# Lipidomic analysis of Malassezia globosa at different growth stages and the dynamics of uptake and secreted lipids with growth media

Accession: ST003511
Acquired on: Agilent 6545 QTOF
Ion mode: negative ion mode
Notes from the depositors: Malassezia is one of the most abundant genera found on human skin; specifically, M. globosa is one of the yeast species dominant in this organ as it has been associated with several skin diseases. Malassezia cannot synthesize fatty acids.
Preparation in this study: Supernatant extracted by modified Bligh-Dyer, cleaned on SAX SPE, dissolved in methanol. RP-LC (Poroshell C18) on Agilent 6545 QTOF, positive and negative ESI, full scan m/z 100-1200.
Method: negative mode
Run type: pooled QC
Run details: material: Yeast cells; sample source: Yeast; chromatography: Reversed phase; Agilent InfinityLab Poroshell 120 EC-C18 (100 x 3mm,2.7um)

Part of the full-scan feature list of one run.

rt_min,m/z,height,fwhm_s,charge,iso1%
1.39,925.649,1.2e3,4,1,73
1.40,468.289,2.3e3,4,1,44
1.40,481.283,1.3e3,3,-,-
1.40,293.179,1.7e3,6,-,-
1.40,517.291,1.3e3,3,-,-
1.40,223.798,1.3e3,2,-,-
1.40,595.153,1.2e3,4,-,-
1.41,463.309,1.6e3,2,-,-
1.41,557.204,1.6e3,2,1,41
1.41,554.209,1.3e3,3,-,-
1.41,497.315,1.2e3,4,-,-
1.41,556.208,1.2e3,3,-,-
1.42,435.293,2.9e3,2,-,-
1.42,493.318,2.5e3,3,1,37
1.42,513.196,2.8e3,3,1,37
1.42,835.392,2.0e3,2,1,59
1.42,529.207,1.8e3,2,-,-
1.42,449.293,1.6e3,3,-,-
1.42,337.239,1.1e3,3,-,-
1.42,427.264,1.1e3,3,-,-
1.43,555.206,2.1e3,3,-,-
1.43,528.209,1.5e3,3,-,-
1.43,239.166,1.1e3,3,-,-
1.45,490.354,1.3e3,3,1,48
1.45,389.271,2.8e3,3,-,-
1.47,125.900,2.5e3,9,-,-
1.47,426.267,1.8e3,3,1,31
1.48,109.041,1.9e3,5,-,-
1.48,465.288,1.0e3,2,-,-
1.48,225.796,1.1e3,10,-,-
1.49,157.871,1.1e3,3,-,-
1.50,854.580,1.3e3,5,1,61
1.51,194.082,1.3e3,2,-,-
1.51,259.192,1.1e3,3,-,-
1.53,287.224,2.6e3,3,1,22
1.54,523.291,2.9e3,4,-,-
1.54,843.564,2.8e3,3,-,-
1.54,525.289,2.0e3,4,1,39
1.54,553.286,1.7e3,2,1,29
1.54,551.305,1.2e3,4,-,-
1.54,769.490,1.2e3,3,1,73
1.54,555.330,2.9e3,3,1,37
1.54,478.287,2.7e3,3,-,-
1.54,389.270,2.7e3,5,1,23
1.54,551.284,2.6e3,4,-,-
1.54,909.514,2.4e3,3,1,47
1.54,520.293,2.1e3,4,-,-
1.54,266.183,1.8e3,3,-,-
1.54,985.673,1.7e3,2,1,74
1.54,337.206,1.6e3,3,-,-
1.54,365.045,1.5e3,3,-,-
1.54,575.290,1.3e3,3,-,-
1.54,911.602,1.0e3,3,1,68
1.55,761.470,3.0e3,3,1,65
1.55,542.279,1.9e3,3,-,-
1.55,950.598,1.7e3,2,1,59
1.55,1345.788,1.6e3,3,1,95
1.55,363.047,1.5e3,3,-,-
1.55,538.356,1.4e3,2,1,40
1.55,507.279,1.3e3,4,-,-
1.55,353.202,1.3e3,3,-,-
1.55,576.294,1.1e3,3,-,-
1.55,139.007,2.7e3,3,-,-
1.55,533.175,2.3e3,3,1,37
1.55,606.329,1.6e3,3,-,-
1.55,127.113,1.6e3,3,-,-
1.55,844.567,1.5e3,4,-,-
1.55,375.043,1.4e3,2,-,-
1.55,548.291,1.3e3,3,-,-
1.55,524.293,1.3e3,4,-,-
1.55,515.260,1.2e3,3,-,-
1.55,528.310,1.1e3,2,1,56
1.56,775.484,2.8e3,2,1,59
1.56,503.264,2.1e3,4,1,36
1.56,311.224,1.8e3,8,-,-
1.56,157.016,1.3e3,6,-,-
1.56,577.283,1.2e3,4,-,-
1.56,213.151,1.1e3,2,-,-
1.56,233.156,1.1e3,4,-,-
1.56,421.228,2.1e3,4,-,-
1.56,521.296,1.8e3,3,-,-
1.56,121.030,1.8e3,4,-,-
1.56,309.175,1.6e3,3,-,-
1.56,520.254,1.1e3,4,-,-
1.57,522.294,1.8e3,4,-,-
1.58,596.118,1.2e3,4,-,-
1.58,569.144,1.0e3,5,-,-
1.59,172.830,2.1e3,21,-,-
1.59,377.271,1.5e3,4,-,-
1.60,221.800,1.4e3,15,-,-
1.61,449.293,3.0e3,3,-,-
1.61,176.020,1.1e3,5,-,-
1.62,169.834,1.9e3,11,-,-
1.62,447.313,1.0e3,3,-,-
1.67,511.329,1.1e3,3,1,49
1.69,223.798,1.9e3,16,-,-
1.69,174.828,1.5e3,7,-,-
1.69,591.357,1.3e3,3,-,-
1.70,170.833,2.7e3,22,-,-
1.71,177.016,1.1e3,10,-,-
